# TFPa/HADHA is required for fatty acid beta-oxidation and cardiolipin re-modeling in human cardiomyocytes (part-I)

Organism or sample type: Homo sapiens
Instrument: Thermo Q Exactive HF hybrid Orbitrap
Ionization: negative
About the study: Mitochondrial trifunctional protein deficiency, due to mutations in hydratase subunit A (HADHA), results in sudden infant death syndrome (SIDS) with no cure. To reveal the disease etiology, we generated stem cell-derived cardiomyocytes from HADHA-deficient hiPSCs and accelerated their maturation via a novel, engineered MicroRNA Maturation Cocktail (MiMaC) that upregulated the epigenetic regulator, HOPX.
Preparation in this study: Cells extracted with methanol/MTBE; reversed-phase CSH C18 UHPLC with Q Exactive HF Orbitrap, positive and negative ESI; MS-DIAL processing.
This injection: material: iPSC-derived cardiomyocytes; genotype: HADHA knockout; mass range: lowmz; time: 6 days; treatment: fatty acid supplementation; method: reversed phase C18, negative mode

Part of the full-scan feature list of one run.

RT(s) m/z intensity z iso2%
193 212.1285 6.8e5 - -
193 477.3589 3.1e5 - -
194 246.9812 1.8e5 - -
194 212.0999 1.2e5 - -
195 114.9351 2.8e5 - -
195 508.3499 1.6e5 1 -
195 211.2279 2.4e5 - -
195 212.9265 2.3e5 - -
195 116.9333 1.3e5 - -
196 115.9195 8.6e5 - -
196 134.8935 2.7e5 - -
196 116.9197 1.4e5 - -
196 118.9683 1.2e5 - -
197 121.0395 2.2e5 - -
197 208.3504 1.3e5 - -
197 212.0160 6.9e5 - -
197 165.0400 4.5e5 - -
197 239.0593 3.2e5 - -
197 314.0782 2.9e5 - -
197 315.0751 2.3e5 - -
197 655.1596 1.6e5 - -
197 102.9308 1.5e5 - -
197 297.0469 1.3e5 - -
197 656.1619 1.2e5 - -
198 119.9458 4.6e5 - -
198 243.9531 1.9e5 - -
199 212.0210 4.8e5 - -
199 171.1381 1.2e5 - -
200 571.1660 5.9e5 1 -
200 227.2015 4.2e5 1 -
200 141.0522 3.6e5 - -
200 127.0365 2.6e5 - -
200 785.4997 2.5e5 - -
200 166.0321 1.8e5 - -
200 171.1018 1.5e5 - -
200 414.1687 1.5e5 - -
200 258.2518 1.4e5 - -
200 303.2330 1.3e5 - -
200 672.4159 1.2e5 - -
200 203.0228 1.2e5 - -
200 104.9318 7.7e5 - -
200 358.1514 6.7e5 1 -
200 112.9844 6.3e5 - -
200 293.1760 6.3e5 1 -
200 184.0428 5.9e5 - -
200 230.0488 5.5e5 - -
200 615.5395 5.2e5 1 -
200 344.1354 4.9e5 1 -
200 202.9868 4.6e5 - -
200 405.3042 4.3e5 - -
200 103.2630 4.2e5 - -
200 188.9710 3.7e5 - -
200 587.5082 3.4e5 - -
200 269.2486 3.4e5 - -
200 235.8438 3.4e5 - -
200 311.2956 3.3e5 - -
200 987.4025 3.3e5 1 -
200 365.2673 3.1e5 - -
200 416.2841 3.1e5 - -
200 104.8225 3.0e5 - -
200 351.2519 2.9e5 - -
200 122.0348 2.6e5 - -
200 103.3745 2.6e5 - -
200 389.2911 2.5e5 - -
200 276.9918 2.4e5 - -
200 236.0948 2.2e5 - -
200 316.1042 2.2e5 - -
200 411.1942 2.2e5 - -
200 105.0432 2.1e5 - -
200 235.8515 2.1e5 - -
200 104.9340 1.9e5 - -
200 262.9762 1.8e5 - -
200 337.2361 1.7e5 - -
200 174.9531 1.6e5 - -
200 339.2328 1.4e5 - -
200 383.1748 1.3e5 - -
200 212.9273 1.2e5 - -
200 130.0399 4.2e5 - -
200 298.1300 2.6e5 - -
200 302.0886 1.8e5 - -
200 901.3651 1.7e5 - -
200 528.4170 1.7e5 - -
200 276.8745 1.5e5 - -
200 203.0569 1.5e5 - -
200 270.9750 1.4e5 - -
200 765.4717 1.3e5 - -
200 137.0345 1.3e5 - -
201 212.9248 1.8e5 - -
201 211.2293 1.8e5 - -
201 212.0153 5.4e5 - -
201 922.3338 4.3e5 1 -
201 948.3574 3.4e5 - -
201 741.4722 3.2e5 1 -
201 215.8992 1.4e5 - -
202 815.4885 3.4e5 - -
202 1043.3374 3.3e5 1 -
202 139.0059 2.6e5 - -
203 212.1333 6.7e5 - -
203 121.0395 2.1e5 - -
203 246.9812 1.6e5 - -
203 115.9195 9.7e5 - -
203 117.9275 1.5e5 - -
204 101.9325 5.0e5 - -
204 159.9780 1.9e5 - -
204 395.2655 1.5e5 - -
204 873.4914 1.2e5 - -
204 116.9273 1.0e6 - -
204 923.5071 2.0e5 1 -
204 136.8906 1.2e5 - -
206 461.3640 1.9e5 - -
206 222.9364 1.2e5 - -
207 741.4729 6.3e5 1 -
207 694.4677 3.9e5 1 -
207 114.9351 3.2e5 - -
207 680.4507 1.6e5 - -
208 211.2290 2.1e5 - -
208 212.9253 2.1e5 - -
208 477.3589 1.4e5 - -
208 127.0001 9.5e5 - -
208 409.3690 2.9e5 - -
208 121.9428 1.4e5 - -
208 431.3378 1.4e5 - -
209 116.9273 9.8e5 - -
209 212.0556 2.1e5 - -
209 297.2798 2.0e5 - -
209 361.3115 4.1e5 1 -
209 136.0505 1.3e5 - -
210 841.5039 3.0e5 1 13
210 212.1348 4.3e5 - -
210 717.4721 2.9e5 1 -
210 116.9712 2.5e5 - -
210 160.9729 1.9e5 - -
210 106.0398 5.5e5 - -
210 401.3273 2.0e5 - -
211 394.2631 6.6e5 - -
211 118.0399 5.2e5 - -
211 119.9458 4.0e5 - -
211 481.3309 2.7e5 - -
211 508.3498 2.3e5 - -
211 423.3270 1.9e5 1 -
211 208.3527 1.4e5 - -
211 121.0283 1.4e5 - -
211 439.2836 1.3e5 - -
212 115.9195 9.8e5 - -
212 156.9800 3.2e5 - -
212 899.5064 1.9e5 - -
212 220.0197 1.5e5 - -
212 143.9904 1.4e5 - -
212 460.3308 1.2e5 - -
213 243.9531 2.0e5 - -
213 787.5140 3.6e5 1 -
213 607.4223 2.8e5 1 -
214 135.0347 1.7e5 - -
214 583.3777 1.2e5 - -
215 505.3911 2.9e5 1 -
215 443.2477 2.4e5 1 -
215 121.0395 2.2e5 - -
215 825.4917 1.9e5 1 -
215 212.1281 5.8e5 - -
215 133.0396 1.2e5 - -
216 843.5191 4.4e5 1 18
216 132.0556 3.4e5 - -
216 742.5042 1.8e5 - -
216 875.5068 6.1e5 1 15
216 134.8935 4.6e5 - -
216 851.4623 3.0e5 1 40
216 134.0348 2.3e5 - -
216 861.4912 1.9e5 - -
216 878.4811 1.5e5 1 -
216 198.3760 1.3e5 - -
217 159.9746 6.6e5 - -
217 638.4197 3.4e5 1 -
217 146.0349 1.4e5 - -
218 851.5068 9.9e5 1 13
218 459.3272 8.1e5 1 -
218 869.4290 6.3e5 1 -
218 132.0192 4.7e5 - -
218 136.8905 4.3e5 - -
218 837.4906 4.0e5 1 -
218 192.3758 3.3e5 - -
218 139.0059 3.3e5 - -
218 302.0886 2.0e5 - -
218 192.3813 1.8e5 - -
218 135.8937 1.8e5 - -
218 505.3327 1.7e5 - -
218 192.6267 1.7e5 - -
218 420.3229 1.7e5 - -
218 933.5114 1.6e5 - -
218 117.0446 1.5e5 - -
218 298.1299 1.3e5 - -
218 919.4941 1.3e5 - -
219 827.4624 3.8e5 1 32
219 854.4804 2.5e5 - -
219 925.5221 2.0e5 - -
219 122.0236 1.3e5 - -
219 359.1536 1.2e5 - -
219 313.0786 8.0e5 1 -
219 729.1788 3.1e5 - -
219 166.0396 1.8e5 - -
219 223.0279 1.4e5 - -
